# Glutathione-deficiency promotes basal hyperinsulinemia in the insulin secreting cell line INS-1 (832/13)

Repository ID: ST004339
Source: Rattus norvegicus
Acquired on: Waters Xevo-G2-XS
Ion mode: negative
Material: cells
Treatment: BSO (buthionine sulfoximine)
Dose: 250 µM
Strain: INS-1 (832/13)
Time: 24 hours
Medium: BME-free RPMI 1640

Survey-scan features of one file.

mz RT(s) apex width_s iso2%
883.838 188 2.4e4 2 -
452.277 188 2.3e4 2 -
886.098 188 1.3e4 2 -
843.538 188 1.2e4 3 -
943.501 188 1.0e4 3 51
989.527 188 6.9e3 2 -
979.470 188 5.7e3 3 82
871.539 188 2.0e4 2 -
192.066 188 6.4e3 3 -
788.542 189 5.4e3 8 -
278.975 189 5.3e3 11 -
855.505 189 1.9e4 2 -
857.815 189 1.5e4 2 -
262.088 189 9.6e3 3 -
760.513 189 8.1e3 7 -
450.260 189 5.4e3 3 -
277.186 189 5.3e3 3 -
288.101 190 2.1e4 3 -
189.033 190 6.9e3 3 -
861.548 191 4.3e4 3 23
831.503 191 1.1e4 3 -
336.898 191 9.3e3 33 -
302.928 191 2.8e4 15 -
248.973 191 5.4e3 3 -
833.517 192 6.4e4 3 -
300.067 192 4.7e4 7 -
398.262 192 1.1e4 2 -
327.264 192 1.1e4 4 -
514.283 192 8.6e3 8 -
366.066 192 1.3e4 7 -
402.043 192 1.2e4 7 -
254.209 193 2.1e4 3 -
805.485 193 7.5e3 3 -
243.169 193 5.4e3 3 -
255.212 193 3.5e4 3 -
807.504 193 2.5e4 3 -
261.054 193 1.3e4 2 -
253.204 193 5.8e3 3 -
276.184 193 1.2e4 3 -
277.186 194 1.8e4 3 -
265.046 194 1.6e4 5 -
404.941 194 1.0e4 33 -
242.959 194 7.0e3 2 -
265.049 194 1.5e4 2 -
248.024 195 1.4e4 4 -
473.143 195 1.3e4 3 -
266.034 196 2.4e4 6 -
156.041 196 8.1e3 6 -
272.163 196 6.7e3 1 -
271.165 197 7.1e3 3 -
188.082 197 1.5e4 3 -
387.165 197 5.9e3 2 -
668.436 197 5.7e3 3 -
308.140 198 2.6e4 3 12
224.104 198 1.7e4 2 -
231.076 198 7.5e3 3 -
175.018 198 5.6e3 3 -
388.106 198 1.3e4 3 -
411.106 198 5.4e3 8 -
272.113 199 6.2e3 8 -
318.204 199 5.4e3 3 -
674.387 200 8.2e3 3 -
138.029 200 7.2e3 7 -
514.284 200 4.2e4 2 8
180.052 200 1.4e4 6 -
276.103 200 8.6e3 7 -
130.888 201 6.9e4 19 35
277.107 201 1.4e4 3 -
360.934 201 6.3e3 30 -
274.879 201 5.8e3 17 -
237.090 201 2.5e4 3 -
393.193 201 1.2e4 4 -
234.926 201 5.5e3 8 -
128.890 202 5.9e4 15 -
448.520 202 2.8e4 2 -
314.102 202 7.3e3 11 -
553.123 202 6.0e3 3 43
277.104 202 1.3e4 3 -
229.153 202 6.5e3 3 -
303.051 202 5.3e3 6 -
238.186 203 2.1e4 2 -
641.210 203 5.3e3 4 20
275.090 203 8.6e3 3 -
293.151 203 7.8e3 2 -
189.052 203 8.4e3 6 -
174.102 203 6.4e3 1 -
281.089 203 5.4e3 2 -
235.143 204 2.7e4 2 -
321.173 204 1.2e4 2 -
358.196 204 5.9e3 2 -
308.201 204 2.5e4 3 -
307.197 204 1.8e4 3 -
154.946 204 1.6e4 15 -
350.185 204 1.1e4 2 -
176.040 204 6.8e3 3 -
699.214 204 5.2e3 2 -
168.013 205 2.8e4 2 -
313.235 205 8.7e3 3 -
270.218 205 8.3e3 2 -
410.189 205 6.7e3 2 -
